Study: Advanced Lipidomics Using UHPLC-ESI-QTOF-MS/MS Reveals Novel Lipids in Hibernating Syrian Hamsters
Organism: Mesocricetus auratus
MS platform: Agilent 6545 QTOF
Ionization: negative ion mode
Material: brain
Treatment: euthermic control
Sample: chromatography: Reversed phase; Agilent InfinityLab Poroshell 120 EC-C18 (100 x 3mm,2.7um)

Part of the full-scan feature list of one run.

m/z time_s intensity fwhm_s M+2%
913.537 549 2.5e3 9 14
1523.107 549 1.2e3 8 -
768.598 549 5.1e3 10 -
994.536 549 1.5e3 9 -
841.611 549 1.3e3 6 -
1120.587 549 1.2e3 14 27
833.452 549 1.1e3 14 -
828.619 550 1.5e3 9 -
804.574 550 1.5e3 8 -
831.591 550 1.4e3 7 -
896.559 550 1.3e3 15 -
912.534 550 3.8e3 9 -
888.622 550 3.3e3 8 -
856.535 550 2.1e3 27 -
628.550 550 1.7e3 7 -
152.991 550 1.5e3 8 -
870.614 550 1.2e3 12 -
892.530 551 3.0e3 10 16
687.543 551 1.5e3 11 -
974.532 551 1.1e3 9 -
810.525 551 8.0e3 11 -
950.610 551 1.4e3 11 -
995.540 551 1.0e3 7 -
110.007 552 1.2e3 6 -
864.609 553 1.4e3 9 -
760.527 553 3.0e3 11 -
791.596 553 1.7e3 8 -
1553.154 553 1.5e3 7 24
811.606 554 1.7e3 8 -
1056.611 554 1.4e3 7 28
772.590 554 1.2e3 7 -
812.603 554 6.7e3 10 -
1509.107 554 1.2e3 7 -
974.609 555 5.1e3 7 18
840.581 555 4.6e3 7 -
1552.151 555 1.6e3 8 -
1476.122 555 1.2e3 7 51
762.564 556 7.6e3 9 39
1508.104 556 1.2e3 6 -
1548.119 556 1.0e3 17 -
101.966 556 2.9e3 30 -
795.615 556 9.5e2 8 -
1312.054 557 1.3e3 6 -
168.971 557 7.1e3 38 -
167.975 557 2.0e3 33 -
756.486 557 1.1e3 19 -
582.525 557 9.5e2 9 -
646.552 558 1.4e3 9 -
1652.181 558 9.9e2 10 68
1313.058 558 9.5e2 7 -
647.540 559 2.6e3 14 -
628.532 559 1.3e3 11 -
740.522 559 2.1e3 14 -
840.710 559 1.3e3 11 -
590.512 559 1.1e3 11 -
608.524 560 4.7e3 10 16
822.597 560 2.5e3 14 -
1549.123 560 1.1e3 17 -
846.791 560 1.7e3 9 19
798.580 560 1.3e3 16 -
650.541 560 1.1e3 13 -
627.522 561 2.7e3 12 -
523.330 561 1.0e3 18 -
581.393 561 1.6e3 54 -
1661.173 562 4.0e3 12 -
822.568 562 1.8e3 6 -
521.367 562 1.3e3 52 -
916.570 562 1.3e3 19 -
383.173 562 1.0e3 13 -
794.550 563 3.3e3 30 -
579.393 563 7.7e3 82 -
814.559 563 6.2e3 38 -
1660.170 563 4.3e3 12 -
744.553 563 2.7e3 15 -
123.968 563 2.1e3 19 -
774.543 564 5.2e3 11 -
690.507 564 3.1e3 8 11
772.527 564 2.1e3 9 -
843.589 564 2.0e3 17 -
621.473 564 5.9e3 24 -
1663.174 565 9.0e2 13 -
745.557 566 1.3e3 16 -
796.547 566 1.5e3 18 -
580.395 567 3.7e3 80 -
903.598 567 2.2e3 19 -
755.483 567 2.4e3 19 -
983.017 567 2.1e3 8 -
918.618 567 9.8e2 11 -
751.546 568 2.3e3 9 -
858.548 568 1.7e3 20 -
822.569 568 1.5e3 5 -
1064.599 568 4.7e3 9 22
848.541 568 1.7e3 9 -
1146.601 569 1.4e3 8 24
723.518 569 1.2e3 14 -
622.478 570 2.1e3 6 -
922.575 570 1.8e3 9 -
859.468 570 1.4e3 8 -
876.548 570 1.3e3 23 -
760.528 572 7.5e3 9 14
